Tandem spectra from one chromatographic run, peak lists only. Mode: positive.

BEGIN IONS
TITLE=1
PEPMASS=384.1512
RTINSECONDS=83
107.988 14
112.036 16
130.055 19
153.044 16
177.066 20
178.068 58
181.055 15
185.089 16
188.052 24
192.091 18
194.062 19
194.951 18
218.953 16
220.084 29
223.919 18
227.853 13
236.899 17
238.091 100
243.040 23
256.944 14
289.054 22
337.214 15
END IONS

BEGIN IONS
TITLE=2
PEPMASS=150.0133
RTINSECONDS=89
88.009 8
104.011 12
113.965 14
116.933 18
120.081 12
122.015 14
124.028 19
127.002 19
135.103 100
136.108 32
138.935 12
141.907 10
141.947 7
END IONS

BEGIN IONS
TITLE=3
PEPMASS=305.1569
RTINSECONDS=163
122.081 9
146.990 8
163.957 6
183.032 8
188.118 6
190.956 5
202.954 9
245.907 5
256.948 6
289.072 7
295.882 9
302.855 7
305.159 100
END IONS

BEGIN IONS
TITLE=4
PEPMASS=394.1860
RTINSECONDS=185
114.102 74
134.101 33
148.055 31
168.007 41
169.013 33
176.862 28
180.011 32
193.148 28
201.124 31
202.191 74
219.026 28
220.782 31
223.009 30
227.181 31
236.066 94
238.069 46
244.210 100
245.230 33
261.977 32
270.884 32
337.126 30
350.186 30
END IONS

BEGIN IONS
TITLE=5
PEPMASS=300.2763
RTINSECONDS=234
103.078 15
112.992 17
114.086 14
139.069 15
140.142 100
141.149 15
157.091 14
171.134 20
187.052 16
191.920 19
193.977 14
205.123 16
207.048 16
209.153 14
211.041 19
213.080 24
214.086 16
235.172 20
237.911 16
263.732 27
281.104 26
282.906 17
END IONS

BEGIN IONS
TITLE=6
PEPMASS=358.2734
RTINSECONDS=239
110.096 11
121.096 12
122.098 16
137.126 12
155.070 13
160.921 12
163.130 11
176.150 10
179.042 12
188.063 12
188.142 9
188.913 9
203.919 10
211.980 10
215.969 10
225.125 12
226.935 9
229.955 11
240.179 10
262.084 13
289.166 15
358.274 100
END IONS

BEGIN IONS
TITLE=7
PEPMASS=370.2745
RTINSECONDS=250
91.054 5
101.950 4
108.077 4
109.087 4
111.079 4
123.103 5
134.094 11
148.109 5
149.124 5
160.114 7
162.127 41
163.131 10
174.121 4
190.158 8
192.047 6
203.155 4
219.039 4
228.906 6
239.923 4
248.159 4
266.070 5
370.274 100
END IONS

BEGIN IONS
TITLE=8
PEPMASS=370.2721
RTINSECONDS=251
134.094 13
149.119 12
160.112 14
161.118 15
162.129 48
173.082 16
181.125 12
184.070 15
189.154 25
190.157 19
195.048 14
195.070 14
230.864 13
250.084 13
250.941 15
252.185 13
270.152 13
275.907 13
300.239 15
308.960 14
368.211 13
370.274 100
END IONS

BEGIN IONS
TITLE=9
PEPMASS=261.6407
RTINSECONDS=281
107.083 100
125.023 66
125.099 63
133.099 49
135.113 45
140.916 46
160.009 50
177.006 55
177.960 44
179.024 56
181.101 60
204.125 63
213.133 66
217.102 42
222.141 89
251.292 56
253.141 54
257.079 43
258.185 48
END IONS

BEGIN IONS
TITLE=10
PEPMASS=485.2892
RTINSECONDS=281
125.068 3
220.066 4
223.156 4
227.144 10
227.176 4
319.242 4
337.252 13
338.253 7
412.285 100
412.346 7
413.288 36
414.291 6
416.809 3
430.299 35
431.299 9
448.308 6
449.305 4
466.318 7
470.287 7
470.371 3
476.268 3
477.289 4
END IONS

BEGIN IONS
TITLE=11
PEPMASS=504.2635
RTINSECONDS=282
159.114 7
199.148 6
201.121 6
220.934 7
270.889 6
321.223 8
332.858 7
337.255 7
350.366 9
389.335 6
390.337 6
412.291 6
421.242 6
442.281 8
480.268 9
486.253 6
488.287 6
489.299 6
500.220 6
501.133 6
502.456 7
504.264 100
END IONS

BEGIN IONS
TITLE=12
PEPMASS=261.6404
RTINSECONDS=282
132.001 75
132.906 89
149.024 98
162.128 59
166.016 95
174.094 90
174.956 87
178.941 67
180.151 34
185.856 100
191.064 89
196.968 70
200.151 92
201.081 79
203.033 82
205.137 72
214.882 77
226.905 56
230.112 75
237.093 56
244.137 87
245.112 100
END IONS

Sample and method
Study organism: Scleractinia
Acquired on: maXis
Study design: Scrapings from autonomous reef monitoring structures (ARMS) deployed around Papua New Guinea along a known pH gradient were profiled by LC-MS. The study aims to relate the metabolomes of the reef communities to the pH gradient.
Preparation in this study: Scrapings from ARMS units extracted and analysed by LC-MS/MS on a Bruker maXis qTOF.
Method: maXis qTOF LC-MS
Material: ARMS unit scrapings
Setting: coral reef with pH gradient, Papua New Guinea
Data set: Papua New Guinea pH gradient ARMS
